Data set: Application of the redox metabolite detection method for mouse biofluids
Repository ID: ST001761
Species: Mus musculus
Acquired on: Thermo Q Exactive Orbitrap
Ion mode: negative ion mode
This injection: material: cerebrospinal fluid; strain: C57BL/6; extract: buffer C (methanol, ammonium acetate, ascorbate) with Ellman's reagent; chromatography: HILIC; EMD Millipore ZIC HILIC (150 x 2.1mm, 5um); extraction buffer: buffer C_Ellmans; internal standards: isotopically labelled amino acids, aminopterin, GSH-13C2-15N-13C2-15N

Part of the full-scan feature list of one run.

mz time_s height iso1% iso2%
116.929 8 5.8e5 - -
395.969 8 5.9e4 - -
89.024 11 2.9e5 - -
91.022 12 8.1e5 - -
116.929 15 5.7e5 - -
101.061 20 1.6e5 - -
116.929 21 4.6e5 - -
394.965 23 3.3e5 14 -
257.981 23 6.0e4 - -
115.076 27 3.5e5 - -
394.965 30 2.3e5 17 -
394.965 38 6.1e5 13 7
257.982 38 9.8e4 - -
91.022 44 8.2e5 - -
394.965 47 2.0e5 - -
91.022 50 8.5e5 - -
121.029 50 3.0e5 - -
115.076 52 3.4e5 - -
135.030 52 2.4e5 - -
394.965 55 4.2e5 12 8
257.981 55 5.7e4 - -
96.977 62 9.8e4 - -
114.936 65 6.4e4 - -
135.971 68 1.0e6 - -
89.024 70 2.9e5 - -
162.960 70 8.2e4 - -
91.022 73 8.5e5 - -
115.076 73 3.1e5 - -
257.982 77 1.8e5 - -
306.986 77 1.2e5 - -
394.965 83 6.7e5 14 9
257.981 83 1.1e5 - -
121.029 88 2.8e5 - -
394.965 91 2.1e5 - -
394.965 97 2.7e5 16 -
121.029 98 2.7e5 - -
115.076 104 3.6e5 - -
91.022 109 8.9e5 - -
507.973 109 6.0e4 - -
147.030 110 1.9e5 - -
456.940 110 1.4e5 11 -
689.155 112 4.6e5 35 20
506.979 112 3.7e5 - -
394.007 112 2.9e5 - -
394.966 112 2.8e5 - -
309.174 112 2.5e5 14 -
721.160 112 2.5e5 42 -
485.992 112 2.5e5 24 -
735.176 112 2.3e5 42 -
326.188 112 2.1e5 9 -
438.991 112 1.5e5 - -
293.143 112 1.5e5 - -
295.138 112 1.5e5 - -
410.012 112 1.3e5 - -
353.201 112 1.2e5 - -
878.977 112 1.1e5 - -
341.060 112 9.4e4 - -
321.174 112 9.2e4 - -
749.193 112 8.6e4 - -
420.034 112 8.5e4 - -
394.024 112 7.9e4 - -
266.122 112 5.9e4 - -
260.992 113 3.3e5 11 11
675.139 113 1.3e5 - -
289.024 113 6.3e4 - -
305.976 113 5.7e4 - -
332.006 113 6.6e5 - -
391.025 113 4.4e5 19 -
276.988 113 2.2e5 - -
868.988 113 1.7e5 49 -
305.019 113 1.6e5 - -
815.032 113 1.6e5 - -
94.114 113 1.3e5 - -
168.966 113 1.2e5 - -
154.996 113 1.1e5 - -
363.978 113 1.0e5 - -
94.113 113 1.0e5 - -
426.987 113 9.9e4 - -
179.017 113 9.0e4 - -
105.751 113 8.9e4 - -
486.940 113 8.2e4 - -
257.990 113 7.7e4 - -
836.989 113 6.8e4 - -
321.997 113 6.6e4 - -
171.988 113 6.5e4 - -
336.002 113 5.9e4 - -
269.122 113 5.6e4 - -
374.245 115 1.1e6 24 3
248.080 115 7.6e5 24 -
349.009 115 5.6e5 33 12
440.953 115 4.9e5 - -
180.013 115 3.4e5 - -
416.948 115 2.9e5 13 -
224.002 115 2.6e5 - -
265.029 115 2.1e5 - -
422.973 115 2.0e5 - -
209.987 115 1.8e5 - -
492.963 115 1.5e5 - -
151.981 115 1.5e5 - -
259.985 115 1.3e5 - -
